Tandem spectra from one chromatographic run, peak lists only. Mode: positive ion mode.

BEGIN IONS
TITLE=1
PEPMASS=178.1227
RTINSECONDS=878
178.124 100
119.045 36
91.050 11
161.104 3
END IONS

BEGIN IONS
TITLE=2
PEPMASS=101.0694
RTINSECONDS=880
101.069 100
98.007 38
89.000 12
93.997 5
99.003 5
END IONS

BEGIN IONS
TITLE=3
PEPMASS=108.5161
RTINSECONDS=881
98.012 100
87.003 74
96.008 52
86.004 17
97.011 16
88.005 13
95.009 10
77.994 7
99.011 7
98.944 6
END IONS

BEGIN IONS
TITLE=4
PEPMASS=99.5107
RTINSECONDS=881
97.008 100
88.003 69
88.997 21
87.002 19
98.004 12
78.996 10
79.996 8
87.958 6
96.008 3
83.997 3
END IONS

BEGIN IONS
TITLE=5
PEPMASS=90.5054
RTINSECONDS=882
88.002 100
87.003 81
78.996 31
77.996 22
89.001 13
83.994 8
84.992 5
79.016 4
80.005 4
74.997 4
END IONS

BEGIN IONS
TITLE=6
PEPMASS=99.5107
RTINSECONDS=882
97.007 100
88.003 82
87.002 57
98.005 42
96.007 24
89.002 18
90.947 10
78.995 6
79.014 5
92.945 3
END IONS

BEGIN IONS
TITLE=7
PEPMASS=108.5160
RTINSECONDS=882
87.003 100
98.012 72
96.009 44
77.996 42
105.014 11
100.012 8
97.008 8
83.062 5
88.003 5
99.945 5
82.992 4
89.947 4
95.009 4
87.056 3
89.011 3
END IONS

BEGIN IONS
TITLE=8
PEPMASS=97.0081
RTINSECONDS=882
87.003 100
77.996 12
76.996 10
END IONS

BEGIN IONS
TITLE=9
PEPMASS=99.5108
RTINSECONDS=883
97.009 100
87.003 71
88.002 41
96.009 33
98.005 24
89.000 14
77.997 11
79.993 10
84.991 5
79.016 5
89.936 4
97.123 4
END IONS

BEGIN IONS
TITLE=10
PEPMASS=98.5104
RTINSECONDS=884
96.008 100
97.008 94
87.002 60
88.004 29
86.002 14
90.008 11
89.006 10
77.980 7
90.944 7
77.996 6
END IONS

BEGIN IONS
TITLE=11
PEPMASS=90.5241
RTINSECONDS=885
87.003 100
77.997 36
88.003 20
88.020 10
89.000 8
77.011 5
79.000 3
79.017 3
END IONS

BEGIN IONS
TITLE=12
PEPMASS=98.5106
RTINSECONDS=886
87.002 100
96.007 35
88.004 13
88.020 8
86.004 6
90.003 5
91.998 5
77.996 5
83.993 5
86.025 4
84.870 4
END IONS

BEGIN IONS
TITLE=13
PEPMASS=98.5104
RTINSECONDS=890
96.007 100
87.002 93
97.009 21
90.008 17
90.945 15
88.002 13
77.997 10
74.935 7
93.980 7
88.020 7
86.013 7
92.949 6
95.011 5
88.951 4
END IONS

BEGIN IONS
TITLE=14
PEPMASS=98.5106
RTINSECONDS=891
87.002 100
96.008 40
97.010 8
77.998 7
88.003 7
90.946 5
76.998 3
79.994 3
90.006 3
88.022 3
89.961 3
92.999 2
END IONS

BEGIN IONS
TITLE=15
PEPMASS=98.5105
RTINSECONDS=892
87.003 100
96.007 60
77.996 24
86.005 20
95.010 8
90.946 5
83.997 4
82.995 3
END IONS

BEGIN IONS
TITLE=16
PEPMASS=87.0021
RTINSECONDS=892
84.014 100
77.000 36
87.001 26
82.933 19
END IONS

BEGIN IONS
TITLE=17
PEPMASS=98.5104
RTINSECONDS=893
87.002 100
96.008 73
77.997 23
97.009 14
88.004 10
86.004 10
82.996 7
95.006 5
90.006 4
87.044 4
90.943 4
77.009 4
89.943 3
92.912 3
88.959 3
91.935 2
END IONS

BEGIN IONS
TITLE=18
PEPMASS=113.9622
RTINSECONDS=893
113.962 100
90.946 36
100.941 10
108.956 6
101.944 1
99.014 1
91.956 1
91.005 1
103.003 1
END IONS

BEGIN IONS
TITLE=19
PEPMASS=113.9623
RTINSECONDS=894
113.962 100
90.945 20
100.941 5
108.956 4
99.004 1
100.005 1
108.011 1
109.955 1
102.006 1
END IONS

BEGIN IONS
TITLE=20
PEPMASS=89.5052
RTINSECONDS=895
87.002 100
77.996 13
86.005 10
76.999 6
88.004 2
END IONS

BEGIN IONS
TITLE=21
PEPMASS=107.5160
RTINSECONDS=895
93.018 100
86.005 76
76.999 43
95.011 37
97.949 26
86.977 24
96.006 23
84.014 18
75.005 16
86.997 16
END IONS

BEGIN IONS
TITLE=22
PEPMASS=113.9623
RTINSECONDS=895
113.962 100
90.946 30
100.941 9
108.957 2
103.011 1
97.968 1
80.008 1
101.013 1
END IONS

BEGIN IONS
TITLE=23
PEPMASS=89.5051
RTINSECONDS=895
87.002 100
77.997 16
86.004 9
END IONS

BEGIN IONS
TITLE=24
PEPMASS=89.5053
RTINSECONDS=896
87.002 100
77.996 16
86.004 8
82.993 3
END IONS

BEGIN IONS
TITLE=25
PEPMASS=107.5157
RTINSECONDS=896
93.018 100
86.004 77
87.006 33
77.000 23
95.009 21
98.015 14
105.028 12
92.100 11
88.022 10
94.021 10
100.026 9
84.011 9
75.009 9
75.041 9
101.017 8
81.996 7
96.022 6
102.021 5
END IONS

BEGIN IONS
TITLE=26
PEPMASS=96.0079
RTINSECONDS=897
87.002 100
96.008 33
86.005 9
77.997 8
90.946 7
85.003 2
94.067 2
82.993 2
END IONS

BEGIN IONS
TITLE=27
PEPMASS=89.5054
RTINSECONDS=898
87.003 100
77.997 14
86.004 11
88.003 6
END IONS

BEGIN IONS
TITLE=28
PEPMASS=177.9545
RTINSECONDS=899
149.010 100
131.000 67
157.973 23
98.973 20
167.018 16
102.963 15
100.940 14
128.948 13
139.964 13
144.973 11
112.988 11
100.988 10
125.011 10
77.041 10
82.984 10
165.101 10
113.963 9
151.977 9
END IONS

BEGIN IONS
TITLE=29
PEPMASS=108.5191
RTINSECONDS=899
87.003 100
96.008 47
77.997 19
99.946 12
86.006 6
97.008 5
82.995 4
88.003 4
90.947 3
95.011 3
84.013 2
81.935 2
77.000 2
END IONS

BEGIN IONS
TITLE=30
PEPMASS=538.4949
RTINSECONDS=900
518.999 100
509.996 77
510.496 44
498.492 31
514.501 26
507.498 23
478.536 22
515.137 18
499.489 17
407.296 17
501.237 15
202.012 15
500.000 15
510.107 15
335.169 15
498.720 15
526.997 15
519.138 14
END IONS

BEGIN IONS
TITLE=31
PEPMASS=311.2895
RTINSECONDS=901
265.250 100
247.239 79
245.223 63
163.145 60
285.274 48
135.114 45
311.285 45
263.227 41
81.067 30
248.241 26
149.129 25
151.145 24
97.097 22
143.101 22
111.115 20
139.110 19
129.089 17
109.098 16
END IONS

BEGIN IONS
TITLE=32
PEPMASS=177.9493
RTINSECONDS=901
149.008 100
130.998 82
118.938 23
98.973 18
111.964 16
163.009 13
132.956 13
164.980 12
112.992 11
106.061 11
91.050 10
117.988 9
128.938 9
153.955 9
142.958 8
157.975 8
163.935 8
95.081 8
END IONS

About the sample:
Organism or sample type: Mus musculus
MS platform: maXis
Extract: ethanol-water (9:1)
Material: feces
Antibiotics: none
Strain: C57Bl/6
Health: NASH, HCC, no IgA
Time: 11 months
Method: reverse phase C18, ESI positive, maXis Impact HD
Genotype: Iga knockout
Treatment: high-fat diet
Data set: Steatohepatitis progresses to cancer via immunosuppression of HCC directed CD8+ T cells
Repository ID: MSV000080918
